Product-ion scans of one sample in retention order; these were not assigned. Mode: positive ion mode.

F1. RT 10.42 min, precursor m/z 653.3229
Peak m/z   INTENSITY
---------------------
99.0413    59
102.0910   46
118.0810   49
129.1097   51
131.0731   46
162.9046   44
164.0737   44
184.0682   141
185.1316   44
219.1768   80
229.1459   46
239.0908   44
241.0587   49
247.1676   43
269.1387   51
279.0936   51
281.1259   77
297.1149   89
311.1329   70
328.2219   49
337.1865   43
341.0095   43
353.1801   171
354.1811   91
367.1940   191
368.1993   54
401.0934   43
458.8560   47
505.6675   50
581.2800   54
582.2648   60
597.2629   143
598.2584   108
632.5792   51
637.3322   69
653.3228   1000

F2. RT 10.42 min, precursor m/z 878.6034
Peak m/z   INTENSITY
---------------------
109.1013   55
123.0372   61
146.9757   61
155.0134   55
163.1101   56
184.0685   462
206.0915   58
211.1982   87
247.2396   96
252.2650   192
253.2643   106
254.2421   54
263.1494   64
264.2625   1000
264.3147   56
265.2657   294
272.2526   211
282.1054   89
282.2728   190
296.1187   55
314.2622   76
341.1163   59
363.1185   56
434.3307   55
458.4346   67
506.4797   206
507.4890   66
518.4811   530
519.4864   172
520.4948   200
536.4937   617
537.4940   239
689.6262   57
736.5379   55
838.4826   55
860.6035   98

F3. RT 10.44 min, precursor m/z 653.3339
Peak m/z   INTENSITY
---------------------
120.9622   35
121.1022   35
131.0843   37
159.0767   40
161.0343   59
184.0698   46
185.0751   48
212.0210   38
231.0718   52
237.0612   46
239.0809   38
241.1986   35
255.0937   42
269.8577   37
281.1324   51
294.2383   35
311.1380   120
325.1661   37
335.1724   50
337.1875   54
339.1910   35
353.1930   37
367.1967   126
385.2086   76
385.2677   42
386.2186   47
391.1001   53
447.1657   77
529.0447   43
596.2555   36
597.2755   140
621.3014   36
637.2876   49
637.3314   40
638.3599   44
653.3330   1000

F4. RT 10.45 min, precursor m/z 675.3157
Peak m/z   INTENSITY
---------------------
111.9945   49
113.9742   54
142.9955   63
184.0733   129
217.1632   61
254.0990   55
264.2725   66
275.9060   71
282.8231   48
291.1878   51
313.2714   53
318.2780   60
321.0393   58
333.2847   60
337.1387   54
342.2825   51
347.1915   48
349.1750   56
366.7256   51
368.2079   63
371.2388   52
399.2589   49
445.4271   48
457.1788   55
480.5573   73
496.1287   54
521.9500   52
546.7005   66
595.7266   49
601.2946   54
630.2618   51
635.0916   50
637.2977   56
659.8542   58
673.4186   56
675.3152   1000

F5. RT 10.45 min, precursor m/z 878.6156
Peak m/z   INTENSITY
---------------------
111.1169   157
135.1250   96
164.0585   102
168.0647   123
184.0725   541
185.0768   130
197.0755   94
211.2004   94
212.2034   99
228.0586   96
247.2421   94
252.2700   102
253.2729   133
264.2647   1000
265.2718   127
266.2830   123
272.2534   187
273.2564   118
282.2788   166
310.2754   90
341.1141   135
425.2021   157
427.1430   91
506.4868   163
518.4886   395
520.5059   406
533.4154   127
536.5009   338
537.5034   191
550.3534   120
642.1493   102
689.6319   100
690.6517   146
699.5728   102
860.6112   102
861.6123   182

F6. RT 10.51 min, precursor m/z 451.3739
Peak m/z   INTENSITY
---------------------
114.0931   504
136.9309   460
139.0019   566
141.0837   540
151.1131   478
152.1510   628
183.1413   451
184.9589   487
185.0048   478
199.0645   557
215.9843   557
225.2367   460
241.1492   478
242.9335   566
242.9986   487
243.0885   646
245.9169   663
246.9622   487
265.0822   451
265.1340   575
302.0132   513
317.2114   522
345.2383   442
348.8487   540
349.1458   451
352.8549   478
353.2135   531
367.2206   469
385.8180   442
389.2341   504
393.2050   566
395.2890   451
410.2279   442
449.2983   487
449.3793   495
451.3788   1000

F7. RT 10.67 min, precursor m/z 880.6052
Peak m/z   INTENSITY
---------------------
99.0418    23
109.0966   26
124.0805   40
166.0519   30
167.8482   24
184.0659   330
184.0907   24
192.1421   23
247.1546   24
261.1823   23
265.1420   29
266.2739   85
272.2471   147
284.2828   119
284.3307   27
285.2853   33
292.0885   24
302.2975   82
354.1147   24
419.0509   24
436.1698   24
446.0345   23
497.2298   24
510.3373   23
511.9102   28
520.4898   99
521.4824   45
538.4993   1000
539.5041   244
540.5087   65
556.5117   507
557.5135   212
558.5085   62
560.7364   25
810.1592   26
813.1173   34

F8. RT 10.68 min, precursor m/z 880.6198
Peak m/z   INTENSITY
---------------------
106.0001   31
125.1363   29
149.0993   40
179.1072   28
184.0698   425
222.0854   51
254.2810   35
266.2797   75
267.2827   43
271.8591   29
272.2548   128
273.2599   30
284.2876   145
285.2916   74
285.3585   32
302.3015   52
319.7644   29
364.3981   29
410.1829   42
424.2036   29
479.8402   30
520.4941   119
521.4292   29
521.5004   54
538.5086   1000
538.5968   62
538.8846   31
539.5156   240
540.5182   90
540.6151   37
541.5278   43
556.5199   735
557.5229   226
558.5330   84
599.1868   29
816.7712   31

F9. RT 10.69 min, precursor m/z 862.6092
Peak m/z   INTENSITY
---------------------
163.1103   30
163.1440   36
168.1446   30
184.0708   59
199.1345   35
204.0934   33
205.1511   30
252.2648   129
256.2610   52
264.2624   1000
265.2650   285
282.2730   175
283.2711   34
297.1496   30
321.0381   38
391.1562   30
447.1254   32
466.7161   35
476.8925   38
490.4860   56
491.5187   40
502.4910   77
503.4902   54
503.5829   40
520.4988   509
521.5011   232
522.5071   69
538.5062   59
542.2305   33
632.2852   30
633.6854   35
675.6350   33
683.5524   51
844.5947   85
845.5939   69
862.6047   31

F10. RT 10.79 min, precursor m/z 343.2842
Peak m/z   INTENSITY
---------------------
96.0822    63
98.9835    52
105.1153   54
109.0875   50
110.1009   41
122.1566   63
124.1064   65
124.9989   118
126.0056   64
127.0019   68
130.9796   49
135.1203   63
141.9823   38
150.1032   62
156.9871   64
157.1266   63
166.0606   70
171.1451   75
184.0724   1000
185.0760   92
186.0814   48
191.1738   40
221.2273   50
226.8774   56
233.9072   48
236.2355   61
240.2209   43
255.2556   51
256.2652   58
260.9494   63
264.2662   653
264.3109   118
265.2678   237
279.1346   56
341.2204   39
341.3563   49

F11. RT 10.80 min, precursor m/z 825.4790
Peak m/z   INTENSITY
---------------------
104.1077   83
141.0506   56
143.0834   45
146.9793   51
149.1015   45
161.0931   51
184.0722   553
185.0755   78
206.0553   130
259.9581   48
288.9827   52
289.9831   72
303.9841   66
305.7055   51
305.9781   1000
306.9796   268
307.0380   56
307.9786   109
327.2483   48
337.0036   60
447.2538   49
456.7495   45
519.4913   47
520.5179   50
526.4006   48
528.2081   51
540.4722   47
541.4736   63
542.4976   46
648.4656   81
650.5328   50
666.4711   61
707.5432   51
760.5233   48
765.4958   54
825.4797   203

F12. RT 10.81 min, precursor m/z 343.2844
Peak m/z   INTENSITY
---------------------
52.9507    37
72.0589    45
74.0979    40
91.8930    52
93.0726    56
98.9823    51
109.0750   37
124.9986   392
133.1015   61
135.1208   45
136.1227   45
138.0403   47
145.1092   48
166.0632   69
168.9755   48
175.1469   51
184.0722   1000
185.0075   35
185.0783   40
186.0714   37
201.9269   47
217.1075   56
225.1651   40
233.9011   48
235.9210   46
236.2348   67
242.9583   37
256.2633   94
256.2919   40
264.2683   655
265.2708   238
266.2757   56
297.1985   44
300.1459   58
323.2263   35
340.3545   38

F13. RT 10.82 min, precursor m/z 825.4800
Peak m/z   INTENSITY
---------------------
104.1074   70
125.0005   70
155.0134   80
155.1792   42
158.8380   48
174.0281   41
184.0721   536
185.0771   62
206.0535   138
215.0913   40
246.8997   47
266.2842   66
284.0110   40
289.9793   68
292.0023   44
303.9883   73
305.9315   39
305.9794   1000
306.9792   153
307.0276   43
307.9814   135
353.3105   40
368.3947   38
392.2816   48
502.4866   56
510.1734   45
520.5048   40
522.2360   50
523.2648   38
552.8525   40
648.4651   77
649.4814   61
722.2397   40
723.5352   42
772.3161   39
825.4799   258

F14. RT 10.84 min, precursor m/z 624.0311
Peak m/z   INTENSITY
---------------------
393.9688   43
413.9740   27
415.9712   20
455.9843   30
475.9918   31
477.9868   60
540.0046   135
558.0143   48
622.0280   1000
624.0318   24

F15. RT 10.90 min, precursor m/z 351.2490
Peak m/z   INTENSITY
---------------------
94.0664    28
98.0995    29
98.9832    62
107.0821   24
109.0992   30
124.1375   25
124.9998   141
148.0936   22
151.1498   27
166.0693   21
177.0858   22
183.0471   23
184.0723   1000
185.0759   109
208.0627   24
225.0956   29
229.9296   23
237.2448   22
262.2579   22
264.2665   656
265.2700   83
266.3199   31
349.3351   22

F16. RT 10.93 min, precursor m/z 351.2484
Peak m/z   INTENSITY
---------------------
48.0685    33
91.0546    33
95.0853    32
98.9834    85
124.1087   33
124.9992   202
126.0048   35
127.0019   52
132.1264   34
135.1134   40
138.1244   34
148.0863   35
164.8666   45
164.9687   34
166.0581   72
167.0603   42
168.0363   37
172.0800   41
179.1790   43
183.9060   38
184.0725   1000
185.0762   165
208.2176   46
221.2303   41
225.1024   33
230.1406   84
236.2447   36
244.9608   45
256.2614   101
257.2745   37
262.2451   37
264.2664   893
264.7748   41
265.2705   216
291.1368   41
313.2059   35

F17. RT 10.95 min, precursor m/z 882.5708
Peak m/z   INTENSITY
---------------------
98.9816    64
124.9998   72
157.1241   63
184.0725   1000
184.8858   71
185.0764   104
210.0890   62
222.0895   102
251.0933   67
253.7461   66
279.2306   62
282.2717   77
295.0401   59
310.1716   81
313.1320   59
337.2677   62
351.2548   76
396.8554   62
396.9822   74
398.1633   64
408.2052   78
420.2202   109
425.2262   68
452.2052   78
453.2092   72
468.1497   60
482.2088   147
521.2731   73
527.1671   72
537.3799   64
556.5348   95
561.2644   68
620.3057   66
666.5061   66
741.8804   81
756.3793   64

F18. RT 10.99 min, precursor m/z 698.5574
Peak m/z   INTENSITY
---------------------
104.1069   76
109.0957   85
124.9989   221
134.0687   102
135.0810   76
184.0723   1000
184.1010   90
255.1571   76
258.9303   75
264.2642   99
265.1533   87
273.1953   90
277.2083   75
282.2884   76
293.1311   78
295.2141   73
313.2761   80
326.2673   97
339.2842   73
377.2605   87
387.3029   75
389.7517   90
407.0172   80
409.2258   86
413.2083   90
504.3398   75
506.4937   90
523.3903   73
540.0418   73
581.2986   73
603.5190   78
603.5581   114
605.2489   79
622.0197   137
630.0918   90
696.5683   85

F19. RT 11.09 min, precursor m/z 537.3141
Peak m/z   INTENSITY
---------------------
107.0840   20
128.8557   18
178.9786   18
185.1391   24
195.1428   21
197.0132   19
205.1647   30
218.9823   18
229.0826   18
244.1271   21
252.2689   32
264.2650   42
264.3008   20
265.2725   20
268.2561   18
283.1268   28
294.1627   23
296.1092   21
306.9505   23
308.0031   19
331.1454   20
357.0677   20
366.6873   20
379.2166   18
387.0096   19
388.1406   19
405.3508   19
451.2945   18
453.2983   18
477.3775   18
491.6982   23
496.2885   21
497.5291   21
505.4169   18
535.3379   28
537.3145   1000

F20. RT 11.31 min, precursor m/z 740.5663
Peak m/z   INTENSITY
---------------------
123.0799   44
146.9793   42
179.1832   43
184.0747   254
196.0404   46
203.1818   40
241.1882   40
252.2666   42
262.2532   83
264.2685   66
265.2657   53
277.2549   45
282.2841   41
288.9389   46
296.1601   50
300.2966   51
311.2543   73
312.2575   50
323.2576   46
328.2227   43
336.1750   51
351.0828   45
351.2554   59
361.2734   42
500.2501   43
517.1199   44
544.5055   88
548.5284   40
556.5175   131
578.5465   40
597.4946   104
598.4923   41
662.3282   44
671.0689   42
738.5580   112
740.5681   1000

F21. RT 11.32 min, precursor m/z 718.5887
Peak m/z   INTENSITY
---------------------
97.1018    22
109.1022   25
125.0009   47
149.1319   25
184.0739   1000
185.0752   89
254.2836   29
264.2689   31
266.2851   220
267.2869   34
272.2598   166
273.2586   42
284.2957   252
285.2965   79
302.3059   39
520.5092   104
521.5148   41
538.5214   945
539.5239   355
540.5265   120
556.5309   234
557.5358   100
558.5398   26

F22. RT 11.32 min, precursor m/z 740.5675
Peak m/z   INTENSITY
---------------------
98.1082    32
121.1032   59
122.1049   33
129.0496   29
135.1145   29
157.0930   29
166.0953   30
167.1473   32
176.1495   30
184.0729   220
184.1037   33
185.0751   41
198.0130   30
251.2624   29
262.2554   39
264.2695   74
265.2673   43
327.2187   33
338.9798   31
340.1703   30
351.2565   32
356.3389   37
359.2528   36
383.2291   33
410.3762   32
435.2697   33
487.3742   35
526.3959   41
539.2107   30
544.5128   36
556.5073   41
597.4907   47
598.5015   59
680.5087   34
738.5428   121
740.5674   1000

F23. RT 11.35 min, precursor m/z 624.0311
Peak m/z   INTENSITY
---------------------
393.9692   33
413.9752   22
415.9704   22
455.9863   31
475.9940   37
477.9882   56
540.0044   129
541.0084   20
558.0154   43
622.0286   1000
624.0320   23

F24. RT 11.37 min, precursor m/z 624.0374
Peak m/z   INTENSITY
---------------------
331.9551   23
393.9723   37
415.9754   22
455.9894   35
475.9966   38
477.9926   66
540.0096   142
558.0204   40
622.0345   1000
624.0374   27

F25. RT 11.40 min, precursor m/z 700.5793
Peak m/z   INTENSITY
---------------------
109.1035   27
125.0008   21
184.0750   398
252.2711   168
253.2736   26
256.2640   43
264.2708   1000
265.2744   257
266.2805   28
282.2824   97
283.2874   34
490.5100   39
502.5017   59
504.5127   32
505.5303   22
520.5141   113
521.5146   73
622.0300   43
682.5641   74
683.5715   26

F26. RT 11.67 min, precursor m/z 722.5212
Peak m/z   INTENSITY
---------------------
61.9907    63
97.9577    53
98.9865    55
102.0765   53
104.1069   51
105.0754   60
107.0880   81
119.9478   51
125.0024   124
129.0584   51
129.9943   53
149.1420   54
155.0138   59
157.1021   76
157.1619   50
159.1187   146
173.1019   81
177.1243   58
184.0755   1000
185.0806   208
195.1250   50
201.1632   100
266.2899   99
269.2328   103
279.2695   117
322.0005   55
359.2626   413
360.2649   89
361.2763   237
362.2757   94
363.2816   62
364.2676   131
409.2859   55
436.2826   56
478.3289   50
713.0674   58

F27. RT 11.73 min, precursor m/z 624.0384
Peak m/z   INTENSITY
---------------------
393.9742   33
413.9810   24
455.9898   28
475.9971   38
477.9931   63
540.0104   136
558.0214   36
622.0353   1000
624.0379   28

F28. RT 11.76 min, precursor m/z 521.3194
Peak m/z   INTENSITY
---------------------
112.9990   82
123.1196   97
125.1349   89
133.0958   75
135.1377   71
138.1326   76
140.0738   87
153.0485   76
169.0264   123
184.0748   156
209.0204   72
217.0332   84
225.0387   71
232.1795   68
233.9031   108
238.9430   75
293.2119   69
319.0293   76
326.7910   71
333.1169   72
333.8865   71
338.1643   68
375.9407   76
391.2232   154
392.2196   72
402.2347   71
419.2200   291
423.1505   84
447.3039   72
462.1476   79
479.8295   72
481.2958   72
488.4984   71
519.3192   86
519.5230   72
521.3190   1000

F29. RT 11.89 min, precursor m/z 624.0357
Peak m/z   INTENSITY
---------------------
331.9552   21
393.9711   39
413.9779   22
415.9720   25
455.9892   25
475.9942   27
477.9906   58
540.0071   130
541.0093   20
558.0182   50
622.0323   1000
624.0370   30

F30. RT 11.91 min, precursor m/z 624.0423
Peak m/z   INTENSITY
---------------------
393.9749   28
413.9810   32
415.9782   25
455.9924   35
475.9998   30
477.9950   66
540.0137   123
541.0159   20
558.0226   42
622.0388   1000
624.0397   25

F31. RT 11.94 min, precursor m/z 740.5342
Peak m/z   INTENSITY
---------------------
98.9854    51
107.0866   106
109.1029   73
114.0463   39
119.0864   75
123.1168   43
133.1035   78
144.0936   38
147.1151   47
161.1332   87
173.1592   36
175.1318   36
184.0757   907
186.0836   62
201.1659   61
203.1815   150
239.2389   90
240.2408   55
264.2715   77
283.2812   63
291.1016   42
313.2788   704
314.2815   144
326.9633   36
330.2868   62
331.2804   38
339.2975   36
362.2867   49
367.2868   57
436.2888   37
534.5139   50
599.5131   1000
600.5157   529
601.5220   202
602.5201   51
738.5024   40

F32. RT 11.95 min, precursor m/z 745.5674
Peak m/z   INTENSITY
---------------------
109.1022   36
121.1002   33
145.1038   43
159.1232   20
161.1347   22
184.0756   1000
185.0786   77
187.1546   20
252.2697   47
264.2724   141
265.2752   54
282.2785   32
292.3012   24
300.2969   26
314.2751   29
359.2623   167
361.2811   54
388.2645   28
390.2834   91
502.3381   20
534.5325   30
546.5328   43
547.5349   31
564.5440   23
600.5171   26
601.5150   49
607.5219   21

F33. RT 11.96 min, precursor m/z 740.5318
Peak m/z   INTENSITY
---------------------
91.0536    36
105.0703   45
109.1027   61
119.0885   88
121.1027   32
123.1189   51
133.1018   57
135.1161   31
137.1354   38
145.1004   46
149.1334   53
157.1026   44
175.1477   32
184.0751   535
184.1036   42
187.1470   29
199.1490   31
203.1813   107
204.1850   35
223.1568   29
239.2410   140
240.2410   39
264.2699   76
269.2271   50
282.2830   46
313.2766   602
314.2822   168
330.2839   76
361.2789   36
367.2870   49
454.2976   30
546.5314   34
597.5041   37
599.5099   1000
600.5125   511
601.5166   120

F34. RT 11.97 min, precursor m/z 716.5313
Peak m/z   INTENSITY
---------------------
97.1026    28
107.0891   28
109.1016   50
121.1062   28
123.1203   66
135.1179   41
149.1331   28
152.1362   32
153.1292   42
184.0759   575
185.0778   48
219.2119   35
221.1303   28
237.2255   56
245.2228   31
263.2409   59
264.2733   42
265.2528   31
280.2675   27
282.2811   44
305.1962   30
307.2938   31
308.2893   39
311.2563   40
313.2758   83
336.1593   27
337.2784   47
393.2393   42
553.5580   28
573.5079   40
575.4055   48
575.5101   1000
576.5142   436
577.5209   81
578.5179   29
713.5070   50

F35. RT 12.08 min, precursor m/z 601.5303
Peak m/z   INTENSITY
---------------------
153.1295   41
166.0592   80
173.1310   57
184.0835   50
187.1101   48
238.1046   43
264.1948   60
265.1973   43
280.9928   50
283.9661   40
289.1683   47
321.2384   45
322.2501   59
339.2979   48
356.1208   40
361.2407   45
365.1843   43
391.3102   40
399.0551   54
425.2378   55
431.6894   51
435.2609   48
455.9799   49
507.3613   44
515.3623   45
532.2215   69
543.4974   44
558.0208   86
569.5069   112
570.5032   85
571.5054   72
583.4760   58
586.4134   41
598.9662   84
599.4042   64
601.5294   1000

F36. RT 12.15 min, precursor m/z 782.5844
Peak m/z   INTENSITY
---------------------
125.0015   51
184.0781   1000
185.0792   145
186.0804   21
782.5815   156

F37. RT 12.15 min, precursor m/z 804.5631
Peak m/z   INTENSITY
---------------------
119.0852   30
124.9991   24
146.9835   472
184.0756   1000
185.0789   35
203.1820   21
313.2807   50
478.3332   24
489.2428   35
599.5121   91
600.5134   53
601.5135   32
621.4937   566
622.4965   271
623.5013   52
745.4877   361
746.4908   183
747.4942   52
804.5638   492

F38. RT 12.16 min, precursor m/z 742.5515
Peak m/z   INTENSITY
---------------------
95.0873    23
96.0916    29
109.1030   59
121.1036   22
123.1186   55
125.0000   104
133.1045   23
135.1176   33
137.1328   32
149.1340   25
161.1346   28
177.1647   22
184.0752   1000
185.0782   32
186.0772   26
247.2433   37
263.2408   69
264.2420   25
265.2567   44
266.2552   21
306.2778   35
308.2995   40
337.2776   28
339.2900   22
340.2911   25
462.3051   23
599.5014   37
601.5267   705
602.5278   287
603.5385   45

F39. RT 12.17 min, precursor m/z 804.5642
Peak m/z   INTENSITY
---------------------
95.0875    31
109.1018   21
146.9835   855
147.9870   58
184.0760   916
185.0799   57
203.1833   31
239.2371   40
313.2797   122
415.2337   25
441.2456   32
478.3326   32
489.2426   79
490.2491   34
599.5126   223
600.5148   83
601.5182   32
621.4950   1000
622.4975   351
623.5031   98
745.4891   542
746.4910   251
747.4946   75
804.5629   731

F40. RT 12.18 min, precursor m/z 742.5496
Peak m/z   INTENSITY
---------------------
93.0710    26
95.0865    30
109.1030   33
111.1185   25
121.1019   32
123.1181   44
124.1220   27
133.0984   27
135.1156   43
137.1326   33
147.1158   30
149.1359   52
151.1487   43
154.1331   33
161.1370   25
163.1474   44
175.1549   54
184.0757   994
185.0781   96
245.2307   29
263.2420   62
264.2721   27
265.2568   135
266.2611   27
306.2829   82
308.2997   49
309.3049   25
337.2814   49
339.2981   55
476.3138   27
599.5189   50
600.5151   37
601.5276   1000
601.6176   50
602.5316   405
603.5318   129

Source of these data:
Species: Homo sapiens
Instrument: maXis
Study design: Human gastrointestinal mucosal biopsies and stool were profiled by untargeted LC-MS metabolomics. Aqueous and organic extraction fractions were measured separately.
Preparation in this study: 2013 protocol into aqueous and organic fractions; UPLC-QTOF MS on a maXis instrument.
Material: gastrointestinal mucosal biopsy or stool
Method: organic extract, maXis
Dataset: Human dataset
Repository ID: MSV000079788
